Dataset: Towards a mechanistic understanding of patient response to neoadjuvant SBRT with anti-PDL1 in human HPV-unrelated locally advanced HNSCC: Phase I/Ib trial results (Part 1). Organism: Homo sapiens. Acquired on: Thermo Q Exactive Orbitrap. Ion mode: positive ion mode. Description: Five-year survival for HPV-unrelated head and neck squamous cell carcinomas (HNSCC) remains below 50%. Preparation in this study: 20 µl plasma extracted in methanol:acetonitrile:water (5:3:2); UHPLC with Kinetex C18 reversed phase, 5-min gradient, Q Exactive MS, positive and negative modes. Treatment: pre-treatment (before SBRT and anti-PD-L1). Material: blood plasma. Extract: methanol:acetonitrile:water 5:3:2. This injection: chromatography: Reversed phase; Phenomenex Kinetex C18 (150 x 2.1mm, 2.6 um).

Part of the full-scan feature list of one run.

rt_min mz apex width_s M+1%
0.89 142.123 4.5e4 4 -
0.89 190.987 4.2e4 16 -
0.89 196.008 3.5e4 14 -
0.89 187.133 3.0e4 22 -
0.89 99.056 1.3e5 62 -
0.89 154.122 3.4e4 4 -
0.89 137.071 3.4e4 9 -
0.89 184.097 2.7e4 7 -
0.89 97.065 2.5e4 3 -
0.91 167.963 7.4e4 14 -
0.91 199.046 7.3e4 9 -
0.91 244.998 5.7e4 11 -
0.91 151.950 5.2e4 14 -
0.91 133.100 3.8e4 3 -
0.91 153.948 3.5e4 13 -
0.91 169.960 3.5e4 15 -
0.91 123.117 3.4e4 63 -
0.91 171.959 2.5e4 11 -
0.91 159.065 2.2e4 5 -
0.92 227.164 2.4e4 6 -
0.92 168.017 2.0e4 3 -
0.93 87.045 1.3e5 33 -
0.93 149.953 8.6e4 15 -
0.93 230.033 3.2e4 9 -
0.93 128.062 2.9e4 9 -
0.93 141.102 2.3e4 4 -
0.93 150.055 2.1e4 4 -
0.94 102.536 1.6e5 8 -
0.94 100.510 3.4e4 41 -
0.94 101.035 3.3e4 24 -
0.94 174.957 2.1e4 6 -
0.94 129.091 2.0e4 5 -
0.95 205.107 2.7e4 7 -
0.95 155.974 2.4e4 16 -
0.97 262.038 7.0e4 5 -
0.97 199.169 4.1e4 63 -
0.97 226.084 3.5e4 10 -
0.97 435.169 3.4e4 30 -
0.97 121.040 2.9e4 8 -
0.97 150.077 2.6e4 11 -
0.97 171.076 2.6e4 10 -
0.97 237.221 2.5e4 6 -
0.97 335.118 2.4e4 6 -
0.97 189.007 3.2e4 9 -
0.97 297.242 3.0e4 31 -
0.97 357.066 2.8e4 3 -
0.97 253.216 2.6e4 4 -
0.97 224.128 2.5e4 7 -
0.97 212.092 2.2e4 3 -
0.98 99.513 8.0e4 42 -
0.98 103.087 2.3e4 8 -
0.98 190.107 2.1e4 3 -
1.00 125.043 2.6e4 12 -
1.00 117.960 2.4e4 12 -
1.00 113.096 2.3e4 5 -
1.00 359.028 2.2e4 3 -
1.01 113.964 2.4e5 53 -
1.01 165.091 2.5e4 9 -
1.02 218.138 1.5e5 6 -
1.02 141.102 2.7e4 2 -
1.02 667.176 2.6e4 10 -
1.02 232.154 2.5e4 9 -
1.02 132.004 2.5e4 9 -
1.02 126.972 6.0e4 55 -
1.02 141.983 5.1e4 43 -
1.03 130.008 2.5e5 45 -
1.03 154.990 2.5e5 46 -
1.03 145.035 1.5e5 45 -
1.03 169.977 1.4e5 43 -
1.03 200.972 1.3e5 56 -
1.03 153.998 1.2e5 26 -
1.03 171.034 1.1e5 41 -
1.03 111.985 9.6e4 31 -
1.03 131.974 7.8e4 49 -
1.03 111.519 7.5e4 30 -
1.03 139.988 7.3e4 42 -
1.03 156.991 7.1e4 37 -
1.03 199.029 7.0e4 44 -
1.03 115.964 6.2e4 42 -
1.03 116.053 4.7e4 65 -
1.03 125.038 3.9e4 32 -
1.03 204.087 3.7e4 12 -
1.03 154.967 3.4e4 43 -
1.03 232.980 3.3e4 4 -
1.03 146.961 3.2e4 17 -
1.03 199.133 3.0e4 43 -
1.03 205.122 2.9e4 3 -
1.03 82.015 2.7e4 9 -
1.03 92.523 2.6e4 6 -
1.03 211.169 2.5e4 13 -
1.03 337.074 2.4e4 6 -
1.03 253.216 2.3e4 3 -
1.03 263.149 2.3e4 5 -
1.03 118.033 2.1e4 5 -
1.04 122.547 2.0e5 29 -
1.04 185.983 4.0e4 46 -
1.04 186.981 3.8e4 41 -
1.04 217.105 3.1e4 12 -
1.04 112.062 3.1e4 52 -
1.04 122.097 2.5e4 3 -
1.04 188.128 2.4e4 9 -
1.04 269.247 2.2e4 4 -
1.04 520.139 2.7e4 12 -
1.05 205.086 5.7e4 49 -
1.05 184.060 3.3e4 13 -
1.05 536.165 2.8e4 12 -
1.05 90.507 2.5e4 6 -
1.05 221.117 2.4e4 5 -
1.05 658.224 2.3e4 8 -
1.06 109.522 2.6e4 4 -
1.06 110.522 2.6e4 5 -
1.07 237.221 2.3e4 11 -
1.08 247.128 4.4e4 11 -
1.08 89.507 3.9e4 46 -
1.08 157.061 3.3e4 3 -
1.08 115.029 2.6e4 3 -
1.08 102.536 1.5e5 7 -
1.08 139.018 1.2e5 26 -
1.08 203.066 7.1e4 3 -
1.08 149.019 3.9e4 9 -
1.08 128.062 2.6e4 3 -
1.08 124.041 2.3e4 3 -
1.08 142.123 2.0e4 3 -
1.10 231.061 5.0e4 7 -
1.10 322.077 4.6e4 8 -
1.10 160.076 3.7e4 12 -
1.10 158.986 2.9e4 15 -
1.10 612.161 2.7e4 15 -
1.10 157.988 2.7e4 7 -
1.10 111.541 4.3e4 20 -
1.11 100.012 3.8e4 43 -
1.12 90.092 2.3e5 5 -
1.12 182.985 2.2e5 55 -
1.12 96.045 2.1e5 3 12
1.12 111.044 2.0e5 3 -
1.12 115.039 1.9e5 26 -
1.12 112.076 1.8e5 3 -
1.12 122.060 1.7e5 3 -
1.12 128.107 1.7e5 2 -
1.12 99.045 1.6e5 62 -
1.12 124.076 1.3e5 3 -
1.12 108.045 1.1e5 6 -
1.12 140.070 1.1e5 9 -
1.12 149.060 9.2e4 23 -
1.12 98.061 9.0e4 3 -
1.12 135.080 8.3e4 63 -
1.12 138.091 7.8e4 3 -
1.12 156.102 7.7e4 3 -
1.12 126.091 6.9e4 3 -
1.12 147.056 6.7e4 54 -
1.12 153.091 6.6e4 65 -
1.12 172.097 6.3e4 6 -
1.12 113.024 5.8e4 3 -
1.12 109.076 5.7e4 5 -
1.12 155.070 5.2e4 29 -
1.12 180.065 4.8e4 8 -
1.12 138.066 4.4e4 8 -
1.12 164.070 4.2e4 5 -
1.12 168.102 4.2e4 4 -
1.12 81.034 4.1e4 3 -
1.12 141.054 4.0e4 10 -
1.12 116.002 4.0e4 44 -
1.12 105.091 3.5e4 39 -
1.12 85.048 3.5e4 4 -
1.12 150.055 3.3e4 11 -
1.12 156.138 3.2e4 2 -
1.12 162.007 3.2e4 13 -
1.12 133.076 3.2e4 2 -
1.12 166.050 3.2e4 47 -
1.12 123.092 3.1e4 2 -
1.12 134.060 3.0e4 2 -
1.12 166.122 3.0e4 2 -
1.12 196.097 2.7e4 9 -
1.12 172.206 2.7e4 32 -
1.12 109.065 2.2e4 5 -
1.13 102.092 1.7e5 3 -
1.13 125.071 1.4e5 14 -
1.13 103.039 1.2e5 3 -
1.13 109.029 9.4e4 3 -
1.13 142.123 7.3e4 2 -
1.13 139.075 7.3e4 67 -
1.13 180.102 6.4e4 3 -
1.13 95.061 5.0e4 2 -
1.13 174.112 4.5e4 9 -
1.13 139.086 4.4e4 3 -
1.13 144.138 3.9e4 47 -
1.13 131.061 3.9e4 2 -
1.13 108.081 3.4e4 2 -
1.13 96.056 3.3e4 2 -
1.13 184.097 3.2e4 12 -
1.13 182.117 3.2e4 3 -
1.13 151.086 3.2e4 2 -
1.13 99.081 3.0e4 49 -
1.13 111.081 2.9e4 41 -
1.13 97.065 2.8e4 23 -
1.13 172.169 2.8e4 3 -
1.13 107.071 2.7e4 47 -
1.13 115.095 2.6e4 7 -
1.13 71.050 2.5e4 8 -
1.13 482.153 2.2e4 6 -
1.14 113.071 2.4e5 68 -
1.14 111.056 1.6e5 50 -
1.14 142.086 8.4e4 8 -
1.14 173.030 6.4e4 44 -
1.14 111.092 5.6e4 40 -
1.14 137.071 5.1e4 5 -
1.14 88.113 4.1e4 3 -
1.14 140.082 3.7e4 54 -
1.14 150.091 3.7e4 7 -
1.14 76.076 2.9e4 15 -
1.14 131.070 2.9e4 17 -
1.14 141.102 2.6e4 4 -
1.14 182.058 2.5e4 12 -
1.14 95.050 2.4e4 2 -
1.14 73.029 2.3e4 4 -
1.14 159.006 2.0e4 6 -
1.14 345.129 2.5e5 7 16
1.14 75.056 1.9e5 60 -
1.14 328.102 1.6e5 8 15
1.14 373.160 1.0e5 8 -
1.14 350.084 8.5e4 7 -
1.14 184.985 8.3e4 45 -
1.14 97.040 5.9e4 28 -
1.14 85.065 4.2e4 60 -
1.14 168.016 3.4e4 39 -
1.14 200.128 3.0e4 5 -
1.14 125.043 2.9e4 24 -
1.14 122.097 2.2e4 3 -
1.15 253.216 2.3e4 3 -
1.15 107.086 2.0e4 6 -
1.16 70.030 4.0e4 11 -
1.16 225.185 2.5e4 14 -
1.17 110.522 2.3e4 6 -
1.18 85.077 2.0e5 49 -
1.18 594.157 2.3e4 12 -
1.18 121.065 2.1e4 8 -
1.18 213.148 2.7e4 22 -
1.18 103.087 2.6e4 22 -
1.18 91.055 2.1e4 5 -
1.18 215.164 2.0e4 2 -
1.18 200.092 2.0e4 6 -
1.18 199.107 1.7e4 3 -
1.19 102.536 1.4e5 15 -
1.19 91.028 7.9e4 48 -
1.19 131.049 4.6e4 21 -
1.19 104.031 4.1e4 44 -
1.19 194.081 2.8e4 12 -
1.19 190.107 2.6e4 18 -
1.19 156.984 2.4e4 2 -
1.19 151.086 2.2e4 3 -
1.19 266.138 2.0e4 6 -
1.19 117.074 1.8e4 4 -
1.20 192.065 3.6e4 21 -
1.20 482.153 2.1e4 2 -
1.20 181.993 2.9e4 20 -
1.20 182.092 2.1e4 4 -
1.22 90.508 2.4e4 8 -
1.22 188.128 2.1e4 4 -
1.22 87.092 7.5e4 46 -
1.23 126.103 5.4e4 49 -
1.24 100.025 7.1e4 50 -
1.24 201.148 2.1e4 4 -
1.24 539.145 2.1e4 3 -
1.25 360.150 4.4e4 35 -
1.25 83.038 3.9e4 48 -
1.25 146.961 2.6e4 19 -
1.25 115.029 2.6e4 8 -
1.25 482.153 2.5e4 15 -
1.25 224.128 2.4e4 14 -
1.25 225.185 2.4e4 16 -
1.25 536.165 2.0e4 3 -
1.25 374.097 2.0e4 10 -
1.26 82.538 2.4e5 50 -
1.26 167.055 1.7e5 60 -
1.26 128.019 1.3e5 49 -
1.26 129.055 1.3e5 37 -
1.26 102.013 5.8e4 45 -
1.26 110.009 4.4e4 53 -
1.26 126.066 3.5e4 54 -
1.26 163.060 3.4e4 34 -
1.26 200.201 3.0e4 16 -
1.26 357.066 2.5e4 8 -
1.26 193.122 2.4e4 14 -
1.26 193.034 2.3e4 3 -
1.26 107.086 2.2e4 4 -
1.26 658.224 2.2e4 3 -
1.26 227.164 2.0e4 7 -
1.26 114.972 1.2e5 46 -
1.26 120.981 4.2e4 46 -
1.26 128.082 2.9e4 25 -
1.26 510.185 2.6e4 19 -
1.26 138.986 2.4e4 6 -
1.26 221.117 2.2e4 2 -
1.26 155.974 2.2e4 8 -
1.27 301.141 2.9e4 20 -
1.28 150.077 3.4e4 30 -
1.28 200.128 2.0e4 4 -
1.29 107.049 2.0e4 10 -
1.29 130.017 1.9e4 3 -
1.30 209.092 1.0e5 23 -
1.30 156.042 6.9e4 8 -
1.30 129.139 2.7e4 4 -
1.30 103.055 2.7e4 18 -
1.30 156.984 2.5e4 13 -
1.31 79.019 2.7e5 50 -
1.31 120.024 2.5e5 45 -
1.31 171.993 2.0e5 41 -
1.31 98.513 1.7e5 53 -
1.31 141.959 1.0e5 49 -
1.31 130.966 9.4e4 40 -
1.31 159.969 8.1e4 48 -
1.31 135.003 6.6e4 38 -
1.31 84.960 5.6e4 46 -
1.31 75.101 3.7e4 13 -
1.31 88.113 3.1e4 7 -
1.31 101.035 3.0e4 22 -
1.31 90.977 2.7e4 4 -
1.31 211.133 2.4e4 5 -
1.31 133.049 2.2e4 5 -
1.31 117.102 2.0e4 5 -
1.31 221.117 1.9e4 3 -
1.31 188.128 1.9e4 5 -
1.31 91.055 1.9e4 4 -
1.32 148.097 1.8e4 4 -
1.33 207.033 2.5e4 2 -
1.33 125.003 2.0e4 4 -
1.35 88.024 2.2e5 47 -
1.35 118.035 2.0e4 3 -
1.36 161.969 2.1e4 3 -
1.36 186.956 2.4e5 38 -
1.36 83.537 4.3e4 45 -
1.36 106.050 2.8e4 18 -
1.36 337.074 2.4e4 14 -
1.37 148.018 2.3e5 45 -
1.37 102.971 5.8e4 46 -
1.37 137.065 5.1e4 30 -
1.37 203.052 2.9e4 11 -
1.37 253.216 2.7e4 16 -
1.37 389.973 2.7e4 21 -
1.37 166.943 2.6e4 7 -
1.37 359.028 2.5e4 5 -
1.37 138.986 2.4e4 8 -
1.37 411.093 2.4e4 16 -
1.37 165.091 2.3e4 11 -
1.37 135.945 2.3e4 8 -
1.37 205.107 2.3e4 3 -
1.37 197.117 2.3e4 5 -
1.37 115.029 2.2e4 2 -
1.37 227.022 2.1e4 6 -
1.38 176.972 2.0e5 41 -
1.38 122.019 6.1e4 42 -
1.38 71.030 2.7e4 22 -
1.38 201.148 2.4e4 8 -
1.38 107.086 2.1e4 5 -
1.38 133.097 2.5e4 12 -
1.38 73.029 2.0e4 5 -
1.39 100.033 4.3e4 47 -
1.40 237.221 2.5e4 18 -
1.40 205.122 2.3e4 3 -
1.41 148.977 1.4e5 38 -
1.41 155.974 2.3e4 8 -
1.41 85.085 2.0e4 5 -
1.42 176.013 1.3e5 47 -
1.42 150.014 7.2e4 44 -
1.42 315.092 4.2e4 36 -
1.42 204.967 3.7e4 36 -
1.42 684.202 3.1e4 13 -
1.42 520.139 2.8e4 14 -
1.42 133.101 2.3e4 3 -
1.42 204.123 2.0e4 4 -
1.42 227.982 6.4e4 41 -
1.42 162.998 5.9e4 23 -
1.42 185.023 3.8e4 37 -
1.42 90.977 3.2e4 4 -
1.42 197.992 2.7e4 33 -
1.42 112.967 2.4e4 8 -
1.42 205.107 2.4e4 3 -
1.42 110.522 2.1e4 2 -
1.42 76.076 2.1e4 3 -
1.46 162.007 2.8e4 22 -
1.46 88.113 2.2e4 3 -
1.47 194.081 2.5e4 6 -
1.48 190.993 4.0e4 24 -
1.48 167.977 3.7e4 24 -
1.48 264.090 2.7e4 5 -
1.48 118.033 2.4e4 5 -
1.48 227.164 2.3e4 5 -
1.48 109.065 2.1e4 2 -
1.48 185.081 2.0e4 2 -
1.49 139.982 2.4e5 26 -
1.49 156.966 4.8e4 40 -
1.49 181.988 2.8e4 18 -
1.49 141.102 1.9e4 6 -
1.50 276.003 6.1e4 13 -
1.50 116.966 2.1e4 3 -
1.50 107.086 2.0e4 5 -
1.51 256.060 2.8e4 5 -
1.52 215.042 4.6e4 12 -
1.52 168.102 3.1e4 5 -
1.53 102.536 1.1e5 5 -
